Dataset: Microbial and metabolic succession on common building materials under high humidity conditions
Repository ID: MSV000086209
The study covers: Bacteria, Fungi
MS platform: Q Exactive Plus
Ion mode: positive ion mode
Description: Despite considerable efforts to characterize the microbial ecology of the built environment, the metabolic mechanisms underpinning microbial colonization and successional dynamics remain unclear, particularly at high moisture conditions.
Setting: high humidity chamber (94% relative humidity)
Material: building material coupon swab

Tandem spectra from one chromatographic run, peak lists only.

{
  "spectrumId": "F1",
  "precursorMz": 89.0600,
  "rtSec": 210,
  "mass": [89.0601, 72.0812, 72.0449, 61.0290, 56.9653],
  "I": [92, 232, 999, 884, 262]
}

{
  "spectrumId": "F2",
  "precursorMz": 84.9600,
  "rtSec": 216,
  "mass": [84.9600, 67.0546, 57.0340, 56.9655, 51.9181],
  "I": [364, 130, 130, 999, 54]
}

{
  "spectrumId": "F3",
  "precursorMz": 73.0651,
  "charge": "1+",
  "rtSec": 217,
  "mass": [73.0652, 57.7768, 56.9654, 56.0500, 55.0548, 50.6354, 50.4956],
  "I": [999, 65, 97, 156, 346, 56, 51]
}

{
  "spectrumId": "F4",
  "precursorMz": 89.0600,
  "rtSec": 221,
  "mass": [89.0600, 72.0812, 72.0449, 61.0290, 56.9655],
  "I": [110, 139, 770, 999, 241]
}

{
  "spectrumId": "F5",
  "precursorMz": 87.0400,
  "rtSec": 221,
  "mass": [70.0656, 60.0814, 59.0497, 56.9654],
  "I": [484, 54, 433, 999]
}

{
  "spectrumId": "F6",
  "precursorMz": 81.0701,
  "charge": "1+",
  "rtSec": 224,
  "mass": [81.0702, 79.0546],
  "I": [999, 900]
}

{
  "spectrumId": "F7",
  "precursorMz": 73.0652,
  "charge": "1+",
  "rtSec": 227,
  "mass": [73.0653, 56.9655, 56.0500, 55.0548, 52.6920],
  "I": [999, 64, 103, 436, 52]
}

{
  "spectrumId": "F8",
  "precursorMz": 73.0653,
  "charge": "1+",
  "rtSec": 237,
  "mass": [73.0653, 60.8947, 59.7305, 56.9654, 56.0501, 55.0548, 52.8519, 51.4882, 50.6364],
  "I": [999, 53, 57, 136, 128, 406, 52, 51, 53]
}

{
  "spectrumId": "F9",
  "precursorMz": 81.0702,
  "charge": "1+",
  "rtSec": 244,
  "mass": [81.0702, 79.0546, 53.0393],
  "I": [999, 674, 49]
}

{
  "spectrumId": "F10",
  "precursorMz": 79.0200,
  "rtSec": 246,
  "mass": [79.0216, 63.9983, 63.0924, 56.9655, 51.6946],
  "I": [851, 594, 60, 999, 60]
}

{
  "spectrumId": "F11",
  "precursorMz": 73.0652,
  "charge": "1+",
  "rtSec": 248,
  "mass": [73.0652, 60.2616, 56.9653, 56.0501, 55.0548, 52.5999],
  "I": [999, 55, 86, 108, 346, 54]
}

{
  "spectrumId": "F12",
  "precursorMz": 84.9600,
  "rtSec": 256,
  "mass": [84.9601, 67.0547, 67.0170, 57.0341, 56.9655],
  "I": [407, 119, 99, 121, 999]
}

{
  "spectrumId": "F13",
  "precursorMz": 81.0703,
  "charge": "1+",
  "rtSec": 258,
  "mass": [81.0703, 79.0547, 78.0793, 63.0302, 58.9206, 56.9655],
  "I": [999, 766, 34, 37, 34, 49]
}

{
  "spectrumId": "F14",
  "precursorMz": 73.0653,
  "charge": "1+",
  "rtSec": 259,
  "mass": [73.0653, 68.1822, 66.1810, 65.8554, 64.1215, 57.6731, 56.9654, 56.0501, 55.0549, 50.6353],
  "I": [999, 54, 46, 43, 46, 47, 109, 123, 456, 43]
}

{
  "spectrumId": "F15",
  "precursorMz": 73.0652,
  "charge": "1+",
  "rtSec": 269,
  "mass": [73.0654, 71.2054, 61.7440, 56.9653, 56.0501, 55.0549],
  "I": [999, 51, 51, 95, 121, 447]
}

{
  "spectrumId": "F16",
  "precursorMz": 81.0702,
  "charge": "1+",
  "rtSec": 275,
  "mass": [81.0703, 79.0546, 56.9652],
  "I": [999, 685, 55]
}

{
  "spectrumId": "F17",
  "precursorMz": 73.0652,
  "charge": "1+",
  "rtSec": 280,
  "mass": [73.0654, 62.4545, 60.2611, 58.0821, 56.9655, 56.0501, 56.0359, 55.0550, 53.3695],
  "I": [999, 75, 63, 55, 80, 169, 94, 630, 64]
}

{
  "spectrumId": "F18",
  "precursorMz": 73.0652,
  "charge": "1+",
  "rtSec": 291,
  "mass": [73.0652, 60.2617, 57.0341, 56.9651, 56.2421, 56.0500, 55.0550],
  "I": [999, 55, 57, 58, 46, 134, 459]
}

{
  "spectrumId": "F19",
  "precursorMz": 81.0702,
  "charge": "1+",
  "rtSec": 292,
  "mass": [81.0703, 79.0547, 53.0391],
  "I": [999, 651, 37]
}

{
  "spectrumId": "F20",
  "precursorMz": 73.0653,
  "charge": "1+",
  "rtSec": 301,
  "mass": [73.0652, 66.2496, 65.6315, 64.1408, 60.0639, 56.9655, 56.0502, 55.8761, 55.0548],
  "I": [999, 48, 55, 44, 56, 54, 220, 49, 319]
}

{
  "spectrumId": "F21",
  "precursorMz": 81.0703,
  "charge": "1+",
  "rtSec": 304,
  "mass": [81.0704, 79.0547, 53.0394],
  "I": [999, 628, 64]
}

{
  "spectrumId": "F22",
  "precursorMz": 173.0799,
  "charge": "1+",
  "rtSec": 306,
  "mass": [173.0785, 155.9737, 155.0697, 150.0143, 149.9617, 132.9578, 132.0038, 131.9510, 131.9297, 127.0751, 126.9718, 122.0195, 111.9848, 109.1010, 109.0650, 97.0650, 95.0859, 85.0652, 83.0497, 81.0702, 79.0546, 67.0548],
  "I": [669, 80, 684, 99, 59, 71, 169, 200, 53, 999, 159, 51, 81, 406, 393, 72, 177, 227, 58, 392, 64, 383]
}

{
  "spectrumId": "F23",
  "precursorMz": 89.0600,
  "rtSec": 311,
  "mass": [89.0601, 72.0813, 72.0449, 61.0290, 56.9654],
  "I": [63, 82, 732, 999, 243]
}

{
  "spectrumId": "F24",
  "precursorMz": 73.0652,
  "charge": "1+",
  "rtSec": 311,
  "mass": [73.0653, 67.1263, 66.0556, 64.2299, 58.2503, 56.9653, 56.0501, 55.0549, 50.6485],
  "I": [999, 39, 41, 57, 39, 93, 78, 445, 42]
}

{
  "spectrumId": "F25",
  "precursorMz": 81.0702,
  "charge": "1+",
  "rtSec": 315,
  "mass": [81.0703, 79.0547, 56.9655, 53.0393, 53.0112],
  "I": [999, 641, 35, 51, 27]
}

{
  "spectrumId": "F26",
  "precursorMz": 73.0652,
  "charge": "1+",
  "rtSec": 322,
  "mass": [73.0653, 62.0385, 56.9654, 56.0502, 55.0549, 53.4258],
  "I": [999, 49, 125, 127, 409, 43]
}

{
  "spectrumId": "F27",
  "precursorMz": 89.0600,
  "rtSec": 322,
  "mass": [89.0596, 72.0812, 72.0448, 61.0290, 56.9654],
  "I": [54, 225, 867, 999, 182]
}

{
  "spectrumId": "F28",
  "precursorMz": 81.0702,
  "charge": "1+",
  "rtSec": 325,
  "mass": [81.0702, 79.0547, 54.8990],
  "I": [999, 745, 47]
}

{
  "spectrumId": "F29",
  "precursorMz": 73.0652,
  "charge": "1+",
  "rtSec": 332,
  "mass": [73.0652, 70.7348, 63.2896, 62.2656, 59.8251, 56.0501, 55.0548, 54.3247],
  "I": [999, 73, 76, 66, 66, 111, 416, 72]
}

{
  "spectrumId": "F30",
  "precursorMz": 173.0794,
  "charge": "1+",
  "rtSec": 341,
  "mass": [173.0786, 155.9738, 155.1062, 155.0701, 150.0146, 132.9580, 132.0035, 131.9508, 131.9302, 127.0751, 126.9718, 122.0193, 111.9846, 111.0442, 109.1015, 109.0648, 97.0649, 95.0859, 85.0652, 81.0703, 69.0704, 67.0547],
  "I": [999, 82, 108, 392, 78, 108, 290, 93, 85, 928, 102, 93, 77, 90, 671, 407, 113, 356, 296, 430, 85, 386]
}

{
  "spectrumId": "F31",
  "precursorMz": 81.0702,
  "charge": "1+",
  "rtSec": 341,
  "mass": [81.0703, 79.0546, 53.0393],
  "I": [999, 614, 49]
}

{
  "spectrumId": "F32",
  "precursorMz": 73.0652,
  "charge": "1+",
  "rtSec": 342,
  "mass": [73.0652, 69.1025, 68.8086, 66.5024, 64.5206, 63.6975, 60.7625, 60.2604, 56.0500, 55.0548],
  "I": [999, 88, 94, 95, 85, 83, 81, 104, 142, 492]
}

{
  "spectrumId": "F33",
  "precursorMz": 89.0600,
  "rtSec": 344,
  "mass": [89.0602, 72.0813, 72.0449, 61.0290, 56.9654],
  "I": [59, 227, 999, 992, 261]
}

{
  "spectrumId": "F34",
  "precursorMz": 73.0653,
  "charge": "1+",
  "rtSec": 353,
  "mass": [73.0653, 59.8931, 56.9655, 56.0501, 55.0549],
  "I": [999, 95, 106, 156, 605]
}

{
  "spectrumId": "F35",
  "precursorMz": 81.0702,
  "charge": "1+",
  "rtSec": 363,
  "mass": [81.0702, 79.0546, 56.9655, 53.0392],
  "I": [999, 710, 57, 57]
}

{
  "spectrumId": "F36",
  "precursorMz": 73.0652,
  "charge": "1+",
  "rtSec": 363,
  "mass": [73.0653, 63.3297, 56.0503, 55.0548, 52.0077, 50.6345],
  "I": [999, 46, 167, 322, 44, 67]
}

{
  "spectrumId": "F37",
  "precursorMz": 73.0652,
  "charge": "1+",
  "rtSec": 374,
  "mass": [73.0651, 61.7159, 57.0340, 56.9652, 56.0501, 55.0548],
  "I": [999, 143, 153, 193, 135, 376]
}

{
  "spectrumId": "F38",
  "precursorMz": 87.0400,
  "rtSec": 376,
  "mass": [72.9167, 70.0655, 59.0496, 56.9654],
  "I": [100, 281, 183, 999]
}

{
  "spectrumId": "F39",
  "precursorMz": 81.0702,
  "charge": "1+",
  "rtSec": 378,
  "mass": [81.0702, 79.0547, 56.9148],
  "I": [999, 710, 28]
}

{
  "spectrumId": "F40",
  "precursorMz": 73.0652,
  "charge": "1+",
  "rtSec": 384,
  "mass": [73.0653, 64.2258, 64.1613, 59.3159, 58.6364, 56.9655, 56.7138, 56.0500, 55.0548, 54.6750, 51.4913],
  "I": [999, 69, 65, 64, 67, 74, 52, 146, 437, 54, 68]
}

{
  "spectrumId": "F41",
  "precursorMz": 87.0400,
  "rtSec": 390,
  "mass": [70.0656, 59.0497, 56.9654],
  "I": [241, 610, 999]
}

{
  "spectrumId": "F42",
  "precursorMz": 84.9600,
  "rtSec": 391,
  "mass": [84.9600, 67.0547, 56.9654],
  "I": [446, 139, 999]
}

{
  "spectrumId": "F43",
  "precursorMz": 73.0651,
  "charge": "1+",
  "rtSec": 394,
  "mass": [73.0652, 55.0548, 53.0505, 51.6232, 51.6206, 51.2941],
  "I": [999, 399, 67, 70, 89, 82]
}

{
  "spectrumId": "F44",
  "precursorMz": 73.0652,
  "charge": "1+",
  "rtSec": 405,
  "mass": [73.0653, 62.6902, 56.9654, 56.2845, 56.0583, 56.0500, 55.0549, 51.4218],
  "I": [999, 76, 87, 85, 71, 97, 232, 65]
}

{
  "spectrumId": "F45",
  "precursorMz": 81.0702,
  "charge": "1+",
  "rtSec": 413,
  "mass": [81.0703, 79.0545, 72.9153],
  "I": [999, 784, 75]
}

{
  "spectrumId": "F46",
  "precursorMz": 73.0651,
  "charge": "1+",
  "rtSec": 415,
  "mass": [73.0653, 58.3469, 56.0500, 55.0549],
  "I": [999, 69, 151, 221]
}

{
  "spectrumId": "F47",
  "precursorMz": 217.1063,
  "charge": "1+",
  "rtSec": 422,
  "mass": [217.1054, 199.0968, 176.9840, 173.0806, 155.0700, 147.0799, 129.0696, 129.0547, 117.0697, 111.1169, 111.0440, 107.0858, 101.0600, 93.0701, 91.0545, 89.0601, 83.0860, 83.0493, 69.0704, 67.0547, 57.0704, 55.0548],
  "I": [711, 55, 136, 715, 704, 45, 419, 56, 44, 625, 403, 49, 69, 51, 45, 219, 47, 142, 999, 48, 50, 61]
}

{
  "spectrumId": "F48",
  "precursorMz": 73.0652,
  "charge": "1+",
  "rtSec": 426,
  "mass": [73.0653, 71.0189, 69.1608, 60.1353, 56.0502, 55.4614, 55.0550, 52.3825, 50.6368],
  "I": [999, 75, 77, 75, 111, 68, 313, 80, 67]
}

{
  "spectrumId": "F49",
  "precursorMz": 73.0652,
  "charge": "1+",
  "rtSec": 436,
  "mass": [73.0653, 63.4119, 55.0548],
  "I": [999, 199, 283]
}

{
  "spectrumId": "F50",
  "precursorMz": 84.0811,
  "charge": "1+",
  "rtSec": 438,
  "mass": [84.0811, 76.1081, 56.9655, 56.0500, 53.0030],
  "I": [999, 135, 249, 216, 144]
}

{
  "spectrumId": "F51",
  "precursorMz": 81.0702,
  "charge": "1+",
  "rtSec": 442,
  "mass": [81.0703, 79.0546],
  "I": [999, 622]
}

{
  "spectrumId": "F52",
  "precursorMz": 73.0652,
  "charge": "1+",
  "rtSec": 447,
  "mass": [73.0654, 69.9614, 56.0500, 55.0548],
  "I": [999, 85, 108, 238]
}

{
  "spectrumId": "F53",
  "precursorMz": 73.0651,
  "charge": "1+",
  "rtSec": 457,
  "mass": [73.0653, 68.4076, 61.4408, 60.9408, 59.6353, 56.0501, 55.0549],
  "I": [999, 64, 68, 62, 56, 156, 106]
}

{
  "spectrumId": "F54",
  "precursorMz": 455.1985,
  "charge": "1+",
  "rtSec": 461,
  "mass": [272.1830, 271.1793, 228.1375, 215.1253, 214.1219, 200.1063, 185.0262, 167.0156, 98.0965],
  "I": [24, 151, 40, 99, 999, 149, 52, 71, 39]
}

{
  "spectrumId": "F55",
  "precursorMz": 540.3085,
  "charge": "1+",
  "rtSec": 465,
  "mass": [496.3197, 437.2470, 236.1208, 230.0950, 229.0882, 220.1049, 219.1008, 186.1053, 185.0976, 167.1419, 145.0428, 127.0321, 60.0814],
  "I": [60, 38, 89, 190, 49, 32, 217, 310, 999, 31, 75, 200, 97]
}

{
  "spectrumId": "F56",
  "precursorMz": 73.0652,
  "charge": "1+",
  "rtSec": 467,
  "mass": [73.0653, 55.0549, 51.2621],
  "I": [999, 187, 92]
}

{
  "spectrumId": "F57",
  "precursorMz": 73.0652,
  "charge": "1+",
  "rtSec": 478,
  "mass": [73.0653, 68.6520, 57.6528, 57.3484, 56.8366, 56.0504, 53.4220, 50.6421],
  "I": [999, 95, 86, 84, 78, 85, 101, 86]
}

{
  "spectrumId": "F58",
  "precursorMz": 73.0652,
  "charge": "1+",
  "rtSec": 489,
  "mass": [73.0652, 56.0500, 55.0548, 51.6553, 51.1339],
  "I": [999, 190, 173, 91, 81]
}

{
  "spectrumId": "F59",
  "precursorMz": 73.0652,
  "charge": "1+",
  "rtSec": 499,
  "mass": [73.0653, 61.0230, 55.0548, 54.1423, 50.6357],
  "I": [999, 78, 105, 93, 84]
}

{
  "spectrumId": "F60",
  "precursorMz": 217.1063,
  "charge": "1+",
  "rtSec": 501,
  "mass": [217.1047, 199.1484, 199.0751, 173.0807, 171.1168, 157.1015, 155.0699, 135.0807, 129.0697, 121.1014, 111.1169, 111.0441, 109.1013, 107.0857, 105.0698, 101.0599, 95.0854, 89.0601, 83.0495, 81.0702, 69.0705, 55.0549],
  "I": [836, 60, 55, 823, 60, 109, 999, 62, 265, 69, 365, 427, 65, 57, 115, 61, 96, 137, 171, 107, 697, 65]
}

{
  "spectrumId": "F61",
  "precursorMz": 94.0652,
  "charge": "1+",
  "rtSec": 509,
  "mass": [94.0653, 77.0388, 75.8844, 71.0295, 67.0546],
  "I": [999, 13, 10, 22, 92]
}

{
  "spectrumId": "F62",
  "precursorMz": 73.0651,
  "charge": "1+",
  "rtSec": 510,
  "mass": [73.0652, 57.2926, 56.0500, 55.0551],
  "I": [999, 89, 121, 119]
}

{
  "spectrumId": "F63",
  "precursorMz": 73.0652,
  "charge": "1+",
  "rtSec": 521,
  "mass": [73.0652, 70.9172, 58.7494, 56.0502, 55.0548, 55.0000, 52.5685],
  "I": [999, 114, 106, 182, 131, 112, 110]
}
